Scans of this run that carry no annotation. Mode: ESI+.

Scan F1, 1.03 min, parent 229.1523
[116.0673, 1.000]
[149.0570, 0.154]
[105.0675, 0.108]
[123.0765, 0.107]
[109.0613, 0.101]
[151.0722, 0.097]
[138.0897, 0.093]
[117.0719, 0.081]
[164.0740, 0.079]
[97.0599, 0.076]

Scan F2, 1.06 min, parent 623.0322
[540.0045, 1.000]
[623.0301, 0.980]
[477.9882, 0.368]
[558.0142, 0.322]
[475.9917, 0.216]
[393.9675, 0.210]
[455.9861, 0.198]
[415.9709, 0.130]
[413.9759, 0.126]
[541.0059, 0.114]

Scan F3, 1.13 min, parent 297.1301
[297.1312, 1.000]
[120.0781, 0.753]
[136.0748, 0.204]
[119.0470, 0.152]
[232.0977, 0.126]
[102.0522, 0.126]
[127.0302, 0.104]
[123.1141, 0.102]
[125.0950, 0.099]
[175.0735, 0.096]

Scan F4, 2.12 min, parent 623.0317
[540.0056, 1.000]
[623.0316, 0.923]
[477.9879, 0.403]
[558.0156, 0.342]
[475.9929, 0.254]
[455.9863, 0.223]
[393.9694, 0.215]
[413.9745, 0.151]
[415.9708, 0.149]
[541.0078, 0.122]

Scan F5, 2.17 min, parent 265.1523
[120.0779, 1.000]
[116.0680, 0.240]
[166.0854, 0.130]
[248.1624, 0.100]
[125.0566, 0.084]
[147.0441, 0.078]
[163.1091, 0.072]
[141.0588, 0.064]
[163.0705, 0.061]
[177.0756, 0.061]

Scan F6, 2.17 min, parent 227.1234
[227.1249, 1.000]
[135.0773, 0.175]
[119.0821, 0.154]
[105.0664, 0.153]
[161.0896, 0.130]
[109.0616, 0.113]
[97.0619, 0.110]
[128.0641, 0.109]
[179.0321, 0.094]
[125.0729, 0.087]

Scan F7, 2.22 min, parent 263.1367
[120.0779, 1.000]
[103.0523, 0.295]
[184.1301, 0.177]
[181.0821, 0.137]
[116.0689, 0.131]
[151.0352, 0.112]
[105.0681, 0.107]
[147.0845, 0.098]
[145.0978, 0.097]
[166.1183, 0.088]

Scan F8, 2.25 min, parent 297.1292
[297.1296, 1.000]
[279.1222, 0.157]
[295.1188, 0.111]
[135.0448, 0.104]
[151.1052, 0.097]
[167.0669, 0.092]
[95.0803, 0.084]
[179.1133, 0.084]
[251.1067, 0.081]
[131.0819, 0.072]

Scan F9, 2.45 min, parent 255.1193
[255.1168, 1.000]
[109.0624, 0.204]
[133.0589, 0.202]
[147.0762, 0.196]
[135.0780, 0.180]
[179.0674, 0.156]
[99.0409, 0.138]
[209.0388, 0.132]
[217.0720, 0.131]
[141.0498, 0.125]

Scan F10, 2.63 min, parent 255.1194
[137.0569, 1.000]
[105.0673, 0.325]
[133.0631, 0.312]
[255.1163, 0.129]
[151.0712, 0.128]
[165.0901, 0.103]
[179.0690, 0.080]
[177.0869, 0.076]
[163.0726, 0.074]
[122.0342, 0.071]

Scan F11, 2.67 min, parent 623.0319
[540.0054, 1.000]
[623.0316, 0.927]
[477.9890, 0.383]
[558.0163, 0.349]
[393.9690, 0.235]
[475.9926, 0.228]
[455.9875, 0.185]
[413.9761, 0.151]
[415.9711, 0.141]
[331.9519, 0.118]

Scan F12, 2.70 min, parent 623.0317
[623.0316, 1.000]
[540.0053, 0.949]
[477.9877, 0.342]
[558.0159, 0.312]
[455.9854, 0.205]
[475.9924, 0.204]
[393.9692, 0.199]
[415.9715, 0.131]
[331.9519, 0.121]
[413.9758, 0.118]

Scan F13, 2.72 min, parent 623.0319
[540.0054, 1.000]
[623.0327, 0.949]
[477.9878, 0.357]
[558.0160, 0.313]
[393.9696, 0.237]
[475.9921, 0.206]
[455.9850, 0.191]
[413.9754, 0.135]
[331.9527, 0.126]
[415.9722, 0.125]

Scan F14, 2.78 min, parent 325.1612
[325.1577, 1.000]
[323.1444, 0.427]
[178.1199, 0.346]
[307.1483, 0.243]
[207.0959, 0.221]
[193.0839, 0.213]
[151.0683, 0.182]
[159.1116, 0.181]
[161.0957, 0.170]
[205.1194, 0.157]

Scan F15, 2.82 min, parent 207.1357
[120.0777, 1.000]
[121.0812, 0.133]
[103.0513, 0.124]
[105.0674, 0.068]
[149.0927, 0.061]
[95.0816, 0.049]
[107.0819, 0.041]
[145.0981, 0.040]
[125.0573, 0.038]
[163.0540, 0.037]

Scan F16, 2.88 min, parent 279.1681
[120.0780, 1.000]
[263.0141, 0.147]
[103.0522, 0.122]
[121.0806, 0.096]
[200.0312, 0.070]
[178.1186, 0.057]
[219.0261, 0.035]
[172.0360, 0.030]
[104.0550, 0.028]
[163.0377, 0.024]

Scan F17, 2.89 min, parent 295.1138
[295.1120, 1.000]
[277.1023, 0.256]
[107.0852, 0.229]
[173.0923, 0.194]
[177.1280, 0.187]
[293.1295, 0.183]
[119.0534, 0.182]
[145.0964, 0.126]
[125.0568, 0.124]
[159.0647, 0.121]

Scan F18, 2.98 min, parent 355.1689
[196.0574, 1.000]
[355.1715, 0.892]
[178.0452, 0.558]
[353.1586, 0.448]
[353.1907, 0.375]
[337.1576, 0.229]
[150.0515, 0.209]
[119.0830, 0.165]
[134.0589, 0.165]
[153.0392, 0.160]

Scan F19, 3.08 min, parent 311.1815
[311.1811, 1.000]
[120.0781, 0.512]
[103.0537, 0.046]
[207.1323, 0.041]
[309.1640, 0.035]
[293.1331, 0.035]
[207.0983, 0.030]
[309.1281, 0.028]
[295.1615, 0.028]
[171.1155, 0.027]

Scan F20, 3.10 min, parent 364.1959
[136.0583, 1.000]
[364.1983, 0.197]
[137.0615, 0.106]
[173.1250, 0.085]
[137.0432, 0.076]
[305.1703, 0.064]
[193.1187, 0.052]
[197.1301, 0.048]
[346.1803, 0.047]
[187.1117, 0.046]

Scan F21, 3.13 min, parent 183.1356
[123.1137, 1.000]
[124.1174, 0.331]
[121.0976, 0.235]
[95.0824, 0.114]
[105.0672, 0.106]
[137.1294, 0.090]
[109.1000, 0.079]
[113.9608, 0.064]
[107.0803, 0.059]
[106.0721, 0.047]

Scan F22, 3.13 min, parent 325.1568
[166.0466, 1.000]
[208.0952, 0.643]
[325.1604, 0.521]
[148.0350, 0.157]
[209.1015, 0.106]
[190.0845, 0.092]
[323.1462, 0.087]
[107.0806, 0.070]
[323.1808, 0.069]
[209.0759, 0.065]

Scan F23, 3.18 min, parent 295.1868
[295.1824, 1.000]
[187.1075, 0.083]
[149.0920, 0.079]
[201.0968, 0.076]
[159.0768, 0.072]
[175.1062, 0.070]
[123.0398, 0.067]
[171.1082, 0.067]
[121.0955, 0.066]
[147.1139, 0.064]

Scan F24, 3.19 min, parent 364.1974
[136.0593, 1.000]
[364.1979, 0.240]
[137.0434, 0.124]
[120.0777, 0.104]
[305.1695, 0.084]
[173.1243, 0.082]
[193.1195, 0.082]
[180.1028, 0.062]
[119.0818, 0.061]
[211.1314, 0.049]

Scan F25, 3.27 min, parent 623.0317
[540.0054, 1.000]
[623.0308, 0.976]
[477.9887, 0.366]
[558.0148, 0.324]
[475.9924, 0.229]
[393.9690, 0.210]
[455.9854, 0.187]
[413.9751, 0.136]
[415.9706, 0.131]
[290.0634, 0.117]

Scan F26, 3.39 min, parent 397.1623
[222.1099, 1.000]
[166.0465, 0.235]
[180.0629, 0.156]
[223.1143, 0.135]
[395.2070, 0.074]
[395.1687, 0.064]
[208.0931, 0.045]
[190.0821, 0.033]
[167.0454, 0.024]

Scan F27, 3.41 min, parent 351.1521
[208.0938, 1.000]
[291.1921, 0.122]
[209.0990, 0.111]
[136.0591, 0.099]
[137.0586, 0.060]
[116.0688, 0.059]
[133.0968, 0.053]
[349.2045, 0.048]
[145.0980, 0.043]
[120.0790, 0.041]

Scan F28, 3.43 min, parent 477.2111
[137.0561, 1.000]
[151.0725, 0.391]
[175.0726, 0.383]
[189.0887, 0.275]
[287.1260, 0.214]
[195.0983, 0.209]
[285.1123, 0.166]
[255.0995, 0.144]
[163.0737, 0.142]
[161.0558, 0.133]

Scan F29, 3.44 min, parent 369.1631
[222.1095, 1.000]
[166.0462, 0.374]
[180.0613, 0.214]
[367.2039, 0.156]
[367.1714, 0.147]
[204.0981, 0.113]
[223.1145, 0.111]
[105.0670, 0.070]
[167.0506, 0.057]
[165.0907, 0.049]

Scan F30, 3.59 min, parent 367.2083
[365.1896, 1.000]
[367.2067, 0.562]
[205.1283, 0.361]
[365.1550, 0.294]
[137.0419, 0.285]
[206.1343, 0.107]
[349.1783, 0.100]
[321.1679, 0.099]
[178.1168, 0.091]
[303.1546, 0.082]

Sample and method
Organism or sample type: Atta texana
Instrument: maXis
Extract: dichloromethane-methanol (2:1)
Setting: fungus garden layer A
Material: fungus garden
Method: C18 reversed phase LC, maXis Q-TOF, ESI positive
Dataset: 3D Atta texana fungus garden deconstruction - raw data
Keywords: Atta texana, Fungus-growing Atta texana
